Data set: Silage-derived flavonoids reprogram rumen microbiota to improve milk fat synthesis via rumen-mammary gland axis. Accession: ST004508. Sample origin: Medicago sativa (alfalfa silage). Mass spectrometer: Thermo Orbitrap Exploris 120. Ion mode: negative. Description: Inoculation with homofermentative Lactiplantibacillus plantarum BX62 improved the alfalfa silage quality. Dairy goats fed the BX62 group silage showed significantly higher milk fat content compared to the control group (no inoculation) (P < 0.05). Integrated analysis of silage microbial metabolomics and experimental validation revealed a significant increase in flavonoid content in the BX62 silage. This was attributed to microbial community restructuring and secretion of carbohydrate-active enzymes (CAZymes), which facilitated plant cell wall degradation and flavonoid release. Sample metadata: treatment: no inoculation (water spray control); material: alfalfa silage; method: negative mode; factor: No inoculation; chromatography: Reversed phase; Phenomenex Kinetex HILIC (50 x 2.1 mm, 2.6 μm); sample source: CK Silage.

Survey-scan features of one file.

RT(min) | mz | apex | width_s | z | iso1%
3.80 | 942.962 | 1.9e6 | 3 | - | -
3.80 | 400.241 | 1.8e6 | 4 | - | -
3.80 | 883.444 | 1.7e6 | 3 | 2 | 104
3.80 | 281.175 | 1.3e6 | 18 | - | -
3.80 | 501.321 | 1.3e6 | 3 | - | -
3.80 | 803.449 | 1.2e6 | 1 | - | -
3.80 | 249.111 | 1.1e6 | 7 | - | -
3.80 | 974.492 | 1.1e6 | 4 | - | -
3.80 | 349.139 | 1.1e6 | 5 | - | -
3.80 | 411.201 | 1.0e6 | 5 | - | -
3.80 | 579.272 | 1.0e6 | 7 | - | -
3.80 | 310.035 | 9.6e5 | 3 | - | -
3.80 | 685.117 | 9.5e5 | 3 | - | -
3.81 | 426.284 | 4.5e6 | 4 | - | -
3.81 | 415.162 | 4.4e6 | 6 | 1 | 22
3.81 | 209.117 | 2.7e6 | 3 | - | -
3.81 | 601.288 | 2.7e6 | 5 | - | -
3.81 | 112.987 | 2.4e6 | 2 | - | -
3.81 | 913.439 | 2.0e6 | 4 | 1 | 53
3.81 | 843.434 | 1.8e6 | 4 | - | -
3.81 | 121.029 | 1.6e6 | 2 | - | -
3.81 | 165.128 | 1.3e6 | 3 | - | -
3.81 | 163.040 | 1.2e6 | 4 | - | -
3.81 | 683.398 | 1.1e6 | 7 | - | -
3.81 | 343.044 | 1.0e6 | 5 | - | -
3.81 | 695.435 | 4.2e6 | 3 | 1 | 45
3.81 | 947.606 | 3.9e6 | 3 | 1 | 56
3.81 | 599.081 | 3.2e6 | 3 | 1 | 38
3.81 | 795.934 | 2.5e6 | 2 | - | -
3.81 | 348.179 | 2.1e6 | 3 | - | -
3.81 | 671.390 | 2.0e6 | 3 | 1 | 37
3.81 | 503.248 | 1.5e6 | 14 | - | -
3.81 | 475.123 | 1.4e6 | 3 | - | -
3.81 | 405.084 | 1.4e6 | 6 | - | -
3.81 | 389.122 | 1.3e6 | 5 | - | -
3.81 | 847.518 | 1.2e6 | 2 | - | -
3.81 | 555.352 | 1.2e6 | 3 | - | -
3.81 | 423.168 | 1.0e6 | 9 | - | -
3.81 | 226.144 | 9.4e5 | 4 | - | -
3.82 | 283.154 | 4.6e6 | 3 | - | -
3.82 | 898.453 | 3.6e6 | 3 | 2 | 99
3.82 | 655.360 | 2.1e6 | 3 | 1 | 41
3.82 | 290.142 | 1.4e6 | 5 | - | -
3.82 | 173.118 | 1.3e6 | 3 | - | -
3.82 | 409.185 | 4.8e6 | 4 | 1 | 25
3.82 | 244.154 | 4.3e6 | 3 | 1 | 12
3.82 | 649.212 | 2.5e6 | 6 | 1 | 38
3.82 | 507.091 | 2.0e6 | 5 | 1 | 32
3.82 | 722.405 | 1.3e6 | 2 | 2 | 99
3.82 | 337.164 | 1.1e6 | 13 | - | -
3.83 | 299.185 | 3.8e6 | 4 | - | -
3.83 | 949.620 | 2.9e6 | 4 | 1 | 60
3.83 | 259.190 | 1.9e6 | 3 | - | -
3.83 | 317.195 | 1.7e6 | 4 | - | -
3.83 | 890.457 | 1.4e6 | 3 | 2 | 98
3.83 | 503.336 | 1.4e6 | 3 | - | -
3.83 | 677.352 | 1.2e6 | 7 | - | -
3.84 | 825.926 | 2.9e6 | 2 | - | -
3.84 | 818.435 | 1.8e6 | 3 | 2 | 63
3.84 | 179.107 | 1.6e6 | 3 | - | -
3.84 | 594.277 | 1.6e6 | 9 | 1 | 40
3.84 | 581.287 | 1.6e6 | 4 | 2 | 69
3.84 | 617.221 | 1.2e6 | 4 | - | -
3.84 | 251.128 | 1.8e6 | 6 | - | -
3.84 | 257.175 | 1.6e6 | 4 | - | -
3.84 | 463.085 | 1.5e6 | 12 | 2 | 49
3.84 | 685.384 | 1.3e6 | 2 | 2 | 92
3.84 | 418.186 | 1.1e6 | 4 | - | -
3.84 | 621.216 | 1.1e6 | 10 | - | -
3.84 | 969.466 | 1.1e6 | 5 | - | -
3.84 | 499.180 | 1.0e6 | 4 | - | -
3.84 | 271.190 | 9.7e5 | 6 | - | -
3.85 | 705.383 | 7.1e6 | 3 | 1 | 45
3.85 | 413.135 | 2.9e6 | 3 | - | -
3.85 | 333.170 | 2.2e6 | 4 | - | -
3.85 | 440.154 | 2.2e6 | 3 | - | -
3.85 | 993.611 | 1.5e6 | 4 | 1 | 48
3.85 | 309.100 | 1.4e6 | 5 | - | -
3.85 | 793.398 | 1.3e6 | 4 | 1 | 55
3.85 | 517.315 | 1.2e6 | 3 | - | -
3.85 | 788.406 | 1.2e6 | 3 | 2 | 85
3.85 | 672.879 | 9.8e5 | 2 | - | -
3.85 | 752.393 | 3.1e6 | 5 | 2 | 52
3.85 | 74.381 | 2.8e6 | 2 | - | -
3.85 | 995.626 | 1.9e6 | 3 | 1 | 48
3.85 | 265.143 | 1.8e6 | 3 | - | -
3.85 | 755.326 | 1.7e6 | 2 | - | -
3.85 | 745.407 | 1.7e6 | 4 | 2 | 103
3.85 | 681.452 | 1.7e6 | 3 | - | -
3.85 | 1009.605 | 1.6e6 | 2 | 1 | 50
3.85 | 411.235 | 1.6e6 | 4 | - | -
3.85 | 715.377 | 1.5e6 | 3 | 2 | 85
3.85 | 599.272 | 1.2e6 | 12 | - | -
3.85 | 508.760 | 1.2e6 | 4 | - | -
3.85 | 429.158 | 1.2e6 | 3 | - | -
3.85 | 73.933 | 9.5e5 | 4 | - | -
3.86 | 608.378 | 3.9e6 | 3 | 1 | 30
3.86 | 594.778 | 1.3e6 | 8 | - | -
3.86 | 708.889 | 9.3e5 | 3 | - | -
3.86 | 1017.523 | 9.3e5 | 3 | - | -
3.87 | 354.061 | 1.9e6 | 11 | - | -
3.87 | 485.180 | 1.8e6 | 3 | - | -
3.87 | 375.071 | 1.7e6 | 7 | - | -
3.87 | 425.216 | 1.7e6 | 3 | - | -
3.87 | 617.461 | 1.6e6 | 2 | - | -
3.87 | 699.466 | 1.4e6 | 3 | 1 | 60
3.87 | 581.262 | 1.4e6 | 6 | - | -
3.87 | 432.202 | 1.1e6 | 3 | - | -
3.87 | 629.294 | 1.1e6 | 2 | - | -
3.87 | 675.423 | 9.9e5 | 2 | - | -
3.87 | 396.967 | 9.9e5 | 4 | - | -
3.87 | 173.042 | 9.3e5 | 4 | - | -
3.87 | 405.321 | 5.8e6 | 3 | 1 | 25
3.87 | 74.381 | 4.7e6 | 3 | - | -
3.87 | 569.070 | 4.3e6 | 3 | 1 | 33
3.87 | 606.362 | 3.9e6 | 3 | 1 | 29
3.87 | 484.248 | 3.4e6 | 5 | 2 | 45
3.87 | 261.058 | 3.2e6 | 4 | 1 | 15
3.87 | 217.041 | 3.2e6 | 5 | 1 | 21
3.87 | 390.239 | 3.1e6 | 3 | - | -
3.87 | 305.048 | 2.3e6 | 4 | - | -
3.87 | 381.276 | 2.2e6 | 3 | - | -
3.87 | 517.097 | 2.0e6 | 5 | - | -
3.87 | 477.082 | 2.0e6 | 4 | - | -
3.87 | 602.292 | 1.8e6 | 10 | - | -
3.87 | 679.436 | 1.8e6 | 4 | 1 | 46
3.87 | 323.198 | 1.7e6 | 3 | - | -
3.87 | 74.492 | 1.6e6 | 3 | - | -
3.87 | 414.285 | 1.5e6 | 3 | - | -
3.87 | 375.143 | 1.4e6 | 3 | - | -
3.87 | 417.259 | 1.3e6 | 3 | - | -
3.87 | 499.304 | 1.2e6 | 3 | - | -
3.87 | 710.405 | 1.2e6 | 3 | 2 | 60
3.87 | 433.279 | 1.0e6 | 5 | - | -
3.87 | 441.284 | 1.0e6 | 7 | - | -
3.87 | 751.890 | 9.8e5 | 3 | - | -
3.87 | 1007.591 | 9.7e5 | 3 | - | -
3.87 | 325.165 | 9.3e5 | 3 | - | -
3.88 | 321.170 | 5.8e6 | 3 | 1 | 21
3.88 | 751.388 | 5.6e6 | 4 | - | -
3.88 | 637.429 | 1.8e6 | 3 | 1 | 35
3.88 | 338.171 | 1.7e6 | 6 | 2 | 58
3.88 | 1013.493 | 1.4e6 | 4 | 1 | 51
3.88 | 260.128 | 1.3e6 | 3 | - | -
3.89 | 506.243 | 4.8e6 | 5 | 2 | 61
3.89 | 627.279 | 2.8e6 | 3 | 1 | 42
3.89 | 327.183 | 1.6e6 | 3 | - | -
3.89 | 360.016 | 1.5e6 | 4 | - | -
3.89 | 491.118 | 9.8e5 | 3 | - | -
3.89 | 328.245 | 9.7e5 | 5 | - | -
3.89 | 511.159 | 9.3e5 | 4 | - | -
3.89 | 763.352 | 5.5e6 | 29 | 1 | 48
3.89 | 251.164 | 4.5e6 | 3 | 1 | 14
3.89 | 327.236 | 4.2e6 | 4 | - | -
3.89 | 711.393 | 3.2e6 | 4 | 1 | 47
3.89 | 391.175 | 3.0e6 | 3 | 1 | 21
3.89 | 677.422 | 2.5e6 | 3 | 1 | 46
3.89 | 624.251 | 1.1e6 | 6 | - | -
3.89 | 209.154 | 1.1e6 | 4 | - | -
3.89 | 432.074 | 9.7e5 | 3 | - | -
3.89 | 385.175 | 9.5e5 | 4 | - | -
3.89 | 545.266 | 9.3e5 | 3 | - | -
3.89 | 311.054 | 9.3e5 | 3 | - | -
3.89 | 505.236 | 9.1e5 | 3 | - | -
3.90 | 353.195 | 5.2e6 | 5 | 2 | 39
3.90 | 444.259 | 2.1e6 | 4 | - | -
3.90 | 609.243 | 1.9e6 | 6 | - | -
3.90 | 312.215 | 1.7e6 | 3 | - | -
3.90 | 633.398 | 1.6e6 | 4 | 1 | 40
3.90 | 647.378 | 1.6e6 | 10 | 1 | 41
3.90 | 326.196 | 1.5e6 | 3 | - | -
3.90 | 359.679 | 1.2e6 | 21 | - | -
3.90 | 486.089 | 1.1e6 | 6 | - | -
3.90 | 328.194 | 1.0e6 | 2 | - | -
3.90 | 417.212 | 1.0e6 | 5 | - | -
3.90 | 393.193 | 3.4e6 | 5 | 1 | 20
3.90 | 927.494 | 3.0e6 | 4 | 1 | 55
3.90 | 640.347 | 2.1e6 | 3 | 1 | 40
3.90 | 823.408 | 2.1e6 | 4 | 1 | 59
3.90 | 911.464 | 9.3e5 | 2 | 1 | 81
3.91 | 809.430 | 5.3e6 | 4 | 1 | 54
3.91 | 211.133 | 3.5e6 | 5 | - | -
3.91 | 395.209 | 2.4e6 | 5 | 1 | 34
3.91 | 267.159 | 2.3e6 | 3 | - | -
3.91 | 297.169 | 2.2e6 | 11 | - | -
3.91 | 639.254 | 1.9e6 | 6 | 2 | 73
3.91 | 779.419 | 1.7e6 | 6 | - | -
3.91 | 207.138 | 1.5e6 | 3 | - | -
3.91 | 520.240 | 1.4e6 | 5 | 2 | 74
3.91 | 405.204 | 1.1e6 | 3 | - | -
3.92 | 1043.503 | 3.2e6 | 5 | 1 | 60
3.92 | 283.190 | 2.9e6 | 4 | 1 | 19
3.92 | 271.154 | 2.5e6 | 5 | - | -
3.92 | 497.204 | 2.5e6 | 5 | 1 | 25
3.92 | 533.248 | 1.6e6 | 4 | 2 | 57
3.92 | 381.172 | 1.0e6 | 12 | - | -
3.92 | 228.159 | 4.8e6 | 4 | - | -
3.92 | 785.466 | 3.4e6 | 4 | 1 | 50
3.92 | 129.091 | 2.9e6 | 3 | - | -
3.92 | 543.242 | 2.2e6 | 4 | 2 | 48
